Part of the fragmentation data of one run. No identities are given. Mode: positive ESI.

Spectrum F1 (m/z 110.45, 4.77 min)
TOP [50-100%]: m/z 58.0642
HIGH [15-50%]: m/z 59.0719
MID [4-15%]: m/z 65.0361
LOW [0-4%]: m/z 56.9400

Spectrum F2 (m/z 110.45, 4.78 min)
TOP [50-100%]: m/z 58.0642
HIGH [15-50%]: m/z 59.0719
MID [4-15%]: m/z 65.0373
LOW [0-4%]: m/z 65.0395 93.0431

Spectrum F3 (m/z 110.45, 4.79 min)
TOP [50-100%]: m/z 58.0642
HIGH [15-50%]: m/z 59.0719
MID [4-15%]: m/z 65.0373
LOW [0-4%]: m/z 93.0404 93.0445

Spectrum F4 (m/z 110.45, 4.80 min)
TOP [50-100%]: m/z 58.0642
HIGH [15-50%]: m/z 59.0719
MID [4-15%]: m/z 93.0431
LOW [0-4%]: m/z 65.0373 77.0370

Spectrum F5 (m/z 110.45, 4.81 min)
TOP [50-100%]: m/z 58.0641
HIGH [15-50%]: m/z 59.0729
MID [4-15%]: m/z 65.0361
LOW [0-4%]: m/z 55.0524

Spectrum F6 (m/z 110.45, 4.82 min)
TOP [50-100%]: m/z 58.0641
HIGH [15-50%]: m/z 59.0719
MID [4-15%]: m/z 59.0751 65.0373
LOW [0-4%]: m/z 93.0418

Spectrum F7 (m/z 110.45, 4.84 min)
TOP [50-100%]: m/z 58.0641
HIGH [15-50%]: m/z 59.0718
LOW [0-4%]: m/z 65.0384 65.0361 93.0444

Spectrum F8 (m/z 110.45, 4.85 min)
TOP [50-100%]: m/z 58.0641
HIGH [15-50%]: m/z 59.0718
MID [4-15%]: m/z 93.0417 65.0384
LOW [0-4%]: m/z 65.0350

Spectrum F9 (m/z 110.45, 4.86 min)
TOP [50-100%]: m/z 58.0641
HIGH [15-50%]: m/z 59.0719
MID [4-15%]: m/z 65.0361
LOW [0-4%]: m/z 93.0431

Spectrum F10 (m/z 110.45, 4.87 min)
TOP [50-100%]: m/z 58.0641
HIGH [15-50%]: m/z 59.0719
MID [4-15%]: m/z 65.0373
LOW [0-4%]: m/z 93.0431

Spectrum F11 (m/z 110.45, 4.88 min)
TOP [50-100%]: m/z 58.0641
HIGH [15-50%]: m/z 59.0708
LOW [0-4%]: m/z 65.0384 65.0350 93.0431

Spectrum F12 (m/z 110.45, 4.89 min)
TOP [50-100%]: m/z 58.0641
HIGH [15-50%]: m/z 59.0718
MID [4-15%]: m/z 65.0373
LOW [0-4%]: m/z 93.0431

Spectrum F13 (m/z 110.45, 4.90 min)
TOP [50-100%]: m/z 58.0641
HIGH [15-50%]: m/z 59.0719
MID [4-15%]: m/z 65.0373

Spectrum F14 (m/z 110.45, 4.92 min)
TOP [50-100%]: m/z 58.0641
HIGH [15-50%]: m/z 59.0719
MID [4-15%]: m/z 65.0361 65.0384
LOW [0-4%]: m/z 93.0445 77.0370

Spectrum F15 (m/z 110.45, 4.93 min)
TOP [50-100%]: m/z 58.0641
HIGH [15-50%]: m/z 59.0718
MID [4-15%]: m/z 65.0373
LOW [0-4%]: m/z 93.0431

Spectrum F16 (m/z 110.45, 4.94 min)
TOP [50-100%]: m/z 58.0641
HIGH [15-50%]: m/z 59.0718
MID [4-15%]: m/z 59.0675 65.0384
LOW [0-4%]: m/z 93.0431

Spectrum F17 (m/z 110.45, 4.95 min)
TOP [50-100%]: m/z 58.0642
HIGH [15-50%]: m/z 59.0719
MID [4-15%]: m/z 65.0361

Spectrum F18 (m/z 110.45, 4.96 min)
TOP [50-100%]: m/z 58.0642
HIGH [15-50%]: m/z 59.0719
MID [4-15%]: m/z 65.0373 93.0445
LOW [0-4%]: m/z 56.9400

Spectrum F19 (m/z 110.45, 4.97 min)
TOP [50-100%]: m/z 58.0642
HIGH [15-50%]: m/z 59.0719
LOW [0-4%]: m/z 65.0373 93.0446

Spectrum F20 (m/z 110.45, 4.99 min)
TOP [50-100%]: m/z 58.0642
HIGH [15-50%]: m/z 59.0719
MID [4-15%]: m/z 65.0362
LOW [0-4%]: m/z 93.0418

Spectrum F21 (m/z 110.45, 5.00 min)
TOP [50-100%]: m/z 58.0642
HIGH [15-50%]: m/z 59.0730
MID [4-15%]: m/z 65.0362 65.0384
LOW [0-4%]: m/z 93.0418

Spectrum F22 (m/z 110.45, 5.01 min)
TOP [50-100%]: m/z 58.0642
HIGH [15-50%]: m/z 59.0708
MID [4-15%]: m/z 93.0445
LOW [0-4%]: m/z 65.0384

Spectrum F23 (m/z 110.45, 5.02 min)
TOP [50-100%]: m/z 58.0642
HIGH [15-50%]: m/z 59.0708
MID [4-15%]: m/z 65.0362
LOW [0-4%]: m/z 77.0382 65.0396

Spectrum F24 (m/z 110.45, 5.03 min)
TOP [50-100%]: m/z 58.0642
HIGH [15-50%]: m/z 59.0719
MID [4-15%]: m/z 65.0373

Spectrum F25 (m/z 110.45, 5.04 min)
TOP [50-100%]: m/z 58.0642
HIGH [15-50%]: m/z 59.0719
MID [4-15%]: m/z 65.0373

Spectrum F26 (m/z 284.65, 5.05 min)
TOP [50-100%]: m/z 85.0752 250.9671 85.0727 201.0398 201.0438 205.1249 111.0555 149.0210 121.0603 201.0478 201.0498 282.2296
HIGH [15-50%]: m/z 111.0511 134.0960

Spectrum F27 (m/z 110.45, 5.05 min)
TOP [50-100%]: m/z 58.0642
HIGH [15-50%]: m/z 59.0708
MID [4-15%]: m/z 65.0384
LOW [0-4%]: m/z 65.0362 55.0524 93.0432 77.0358

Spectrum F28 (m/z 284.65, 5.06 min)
TOP [50-100%]: m/z 85.0752 201.0398 85.0714 250.9649 279.0993 201.0438 282.2201 134.0928 279.0852 98.0596 111.0511 121.0618 205.1289 111.0570

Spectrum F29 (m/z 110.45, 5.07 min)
TOP [50-100%]: m/z 58.0642
HIGH [15-50%]: m/z 59.0730
MID [4-15%]: m/z 65.0373
LOW [0-4%]: m/z 93.0432 93.0405 55.0535

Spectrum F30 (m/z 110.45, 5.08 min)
TOP [50-100%]: m/z 58.0642
HIGH [15-50%]: m/z 59.0708
MID [4-15%]: m/z 65.0373
LOW [0-4%]: m/z 56.9411

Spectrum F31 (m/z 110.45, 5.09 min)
TOP [50-100%]: m/z 58.0642
HIGH [15-50%]: m/z 59.0719
MID [4-15%]: m/z 65.0373
LOW [0-4%]: m/z 77.0370

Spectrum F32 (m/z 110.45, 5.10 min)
TOP [50-100%]: m/z 58.0642
HIGH [15-50%]: m/z 59.0719
MID [4-15%]: m/z 65.0373
LOW [0-4%]: m/z 65.0396 55.0524

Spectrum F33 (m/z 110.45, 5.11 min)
TOP [50-100%]: m/z 58.0641
HIGH [15-50%]: m/z 59.0708
MID [4-15%]: m/z 65.0373
LOW [0-4%]: m/z 56.9411

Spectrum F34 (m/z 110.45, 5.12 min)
TOP [50-100%]: m/z 58.0641
HIGH [15-50%]: m/z 59.0719
MID [4-15%]: m/z 65.0361
LOW [0-4%]: m/z 93.0431 56.9400

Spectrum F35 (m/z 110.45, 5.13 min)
TOP [50-100%]: m/z 58.0642
HIGH [15-50%]: m/z 59.0708
MID [4-15%]: m/z 65.0361 65.0384
LOW [0-4%]: m/z 55.0524 93.0445

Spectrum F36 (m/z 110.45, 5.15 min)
TOP [50-100%]: m/z 58.0642
HIGH [15-50%]: m/z 59.0719
MID [4-15%]: m/z 65.0361
LOW [0-4%]: m/z 56.9400 93.0418 55.0535

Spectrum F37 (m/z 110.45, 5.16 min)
TOP [50-100%]: m/z 58.0642
HIGH [15-50%]: m/z 59.0719
MID [4-15%]: m/z 65.0373
LOW [0-4%]: m/z 77.0370 56.9422

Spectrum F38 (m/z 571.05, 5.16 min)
TOP [50-100%]: m/z 551.2075 515.2148 441.7941 441.8000 441.8030 545.2286 441.8119 531.1989 519.1959 513.1839 515.1893 515.2626 519.2087 521.2162

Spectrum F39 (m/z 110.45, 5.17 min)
TOP [50-100%]: m/z 58.0642
HIGH [15-50%]: m/z 59.0719
MID [4-15%]: m/z 65.0373
LOW [0-4%]: m/z 62.9263 93.0432 56.9401

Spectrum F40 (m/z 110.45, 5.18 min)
TOP [50-100%]: m/z 58.0641
HIGH [15-50%]: m/z 59.0719
MID [4-15%]: m/z 65.0373
LOW [0-4%]: m/z 56.9422 93.0445

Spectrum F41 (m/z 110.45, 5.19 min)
TOP [50-100%]: m/z 58.0641
HIGH [15-50%]: m/z 59.0719
MID [4-15%]: m/z 65.0384
LOW [0-4%]: m/z 56.9411 65.0361 77.0382

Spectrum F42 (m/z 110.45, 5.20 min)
TOP [50-100%]: m/z 58.0642
HIGH [15-50%]: m/z 59.0719
MID [4-15%]: m/z 65.0373 56.9411

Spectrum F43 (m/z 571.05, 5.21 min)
TOP [50-100%]: m/z 515.2178 551.2106 441.7881 441.8058 441.7999 551.2172 551.2303 517.2368 441.7940 164.9171 515.2019 517.1921 517.2049 531.2051

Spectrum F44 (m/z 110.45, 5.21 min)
TOP [50-100%]: m/z 58.0642
HIGH [15-50%]: m/z 59.0719
MID [4-15%]: m/z 65.0373 56.9411
LOW [0-4%]: m/z 93.0445

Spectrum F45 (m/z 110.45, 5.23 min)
TOP [50-100%]: m/z 58.0642
HIGH [15-50%]: m/z 59.0719
MID [4-15%]: m/z 65.0373

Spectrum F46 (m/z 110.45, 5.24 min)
TOP [50-100%]: m/z 58.0642
HIGH [15-50%]: m/z 59.0719
MID [4-15%]: m/z 65.0373 59.0676

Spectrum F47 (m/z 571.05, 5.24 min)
TOP [50-100%]: m/z 441.7970 441.8088 441.8029 164.9189 513.1933 515.2529 521.2097 441.8147 563.2194 551.2205 164.9153 536.2092 441.7881 517.1826

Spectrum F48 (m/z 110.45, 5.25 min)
TOP [50-100%]: m/z 58.0642
HIGH [15-50%]: m/z 59.0719
MID [4-15%]: m/z 59.0676 65.0396
LOW [0-4%]: m/z 93.0432

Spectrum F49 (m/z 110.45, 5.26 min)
TOP [50-100%]: m/z 58.0642
HIGH [15-50%]: m/z 59.0719
MID [4-15%]: m/z 65.0373
LOW [0-4%]: m/z 56.9401 93.0418 77.0382 65.0396

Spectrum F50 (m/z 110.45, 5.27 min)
TOP [50-100%]: m/z 58.0642
HIGH [15-50%]: m/z 59.0719
MID [4-15%]: m/z 65.0373
LOW [0-4%]: m/z 56.9401

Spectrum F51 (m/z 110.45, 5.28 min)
TOP [50-100%]: m/z 58.0642
HIGH [15-50%]: m/z 59.0719
MID [4-15%]: m/z 65.0373
LOW [0-4%]: m/z 59.0762 77.0370 56.9401

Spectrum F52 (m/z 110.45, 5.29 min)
TOP [50-100%]: m/z 58.0642
HIGH [15-50%]: m/z 59.0719
MID [4-15%]: m/z 65.0374
LOW [0-4%]: m/z 93.0446 65.0396 93.0419

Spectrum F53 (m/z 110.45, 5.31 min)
TOP [50-100%]: m/z 58.0642
HIGH [15-50%]: m/z 59.0719
LOW [0-4%]: m/z 65.0374

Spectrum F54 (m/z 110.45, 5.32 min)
TOP [50-100%]: m/z 58.0642
HIGH [15-50%]: m/z 59.0719
MID [4-15%]: m/z 65.0373
LOW [0-4%]: m/z 93.0419

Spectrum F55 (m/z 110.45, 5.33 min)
TOP [50-100%]: m/z 58.0642
HIGH [15-50%]: m/z 59.0719
MID [4-15%]: m/z 65.0362
LOW [0-4%]: m/z 77.0370

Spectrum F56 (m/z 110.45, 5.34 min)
TOP [50-100%]: m/z 58.0642
HIGH [15-50%]: m/z 59.0708
MID [4-15%]: m/z 65.0362
LOW [0-4%]: m/z 77.0371

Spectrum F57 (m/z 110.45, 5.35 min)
TOP [50-100%]: m/z 58.0642
HIGH [15-50%]: m/z 59.0719
MID [4-15%]: m/z 65.0373

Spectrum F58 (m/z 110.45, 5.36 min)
TOP [50-100%]: m/z 58.0642
HIGH [15-50%]: m/z 59.0719
MID [4-15%]: m/z 65.0373
LOW [0-4%]: m/z 59.0762 93.0432

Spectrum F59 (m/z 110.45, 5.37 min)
TOP [50-100%]: m/z 58.0642
HIGH [15-50%]: m/z 59.0719
MID [4-15%]: m/z 65.0385
LOW [0-4%]: m/z 65.0351

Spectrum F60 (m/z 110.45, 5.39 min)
TOP [50-100%]: m/z 58.0642
HIGH [15-50%]: m/z 59.0719
MID [4-15%]: m/z 65.0362 93.0432
LOW [0-4%]: m/z 93.0459

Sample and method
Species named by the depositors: Water
Method: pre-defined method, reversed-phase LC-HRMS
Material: drinking water passive sampler extract
